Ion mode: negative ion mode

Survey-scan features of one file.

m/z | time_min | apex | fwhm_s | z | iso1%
164.897 | 9.35 | 3.9e1 | 91 | - | -
156.898 | 9.35 | 3.9e1 | 7 | - | -
117.930 | 9.35 | 1.9e1 | 34 | - | -
174.866 | 9.37 | 1.9e1 | 16 | - | -
146.900 | 9.40 | 3.6e1 | 80 | - | -
144.898 | 9.40 | 2.8e1 | 34 | - | -
158.896 | 9.42 | 3.1e1 | 28 | - | -
142.901 | 9.42 | 1.7e1 | 5 | - | -
102.938 | 9.44 | 2.0e1 | 6 | - | -
100.937 | 9.45 | 2.0e1 | 10 | - | -
161.892 | 9.49 | 2.6e1 | 8 | - | -
100.933 | 9.57 | 2.0e1 | 14 | - | -
368.981 | 9.59 | 5.3e1 | 10 | - | -
368.975 | 9.61 | 5.1e1 | 11 | - | -
137.009 | 9.61 | 2.0e1 | 21 | - | -
156.896 | 9.64 | 4.3e1 | 76 | - | -
143.901 | 9.64 | 2.1e1 | 42 | - | -
146.902 | 9.73 | 2.7e1 | 10 | - | -
140.902 | 9.74 | 1.8e1 | 41 | - | -
161.896 | 9.85 | 3.1e1 | 55 | - | -
158.893 | 9.95 | 2.5e1 | 18 | - | -
100.935 | 9.98 | 1.9e1 | 14 | - | -
144.905 | 10.02 | 2.6e1 | 8 | - | -
117.930 | 10.07 | 2.3e1 | 17 | - | -
146.900 | 10.12 | 2.8e1 | 53 | - | -
174.864 | 10.12 | 1.9e1 | 10 | - | -
158.894 | 10.22 | 2.5e1 | 49 | - | -
159.895 | 10.34 | 3.9e1 | 55 | - | -
161.893 | 10.48 | 2.4e1 | 5 | - | -
174.867 | 10.48 | 2.2e1 | 24 | - | -
143.902 | 10.49 | 2.2e1 | 7 | - | -
160.894 | 10.58 | 3.6e1 | 46 | - | -
418.981 | 10.66 | 4.9e1 | 5 | - | -
164.898 | 10.80 | 2.8e1 | 29 | - | -
158.896 | 10.87 | 2.1e1 | 8 | - | -
117.929 | 10.92 | 2.2e1 | 21 | - | -
161.895 | 11.02 | 2.6e1 | 12 | - | -
156.895 | 11.10 | 3.2e1 | 49 | - | -
143.899 | 11.17 | 1.7e1 | 27 | - | -
160.892 | 11.21 | 3.7e1 | 7 | - | -
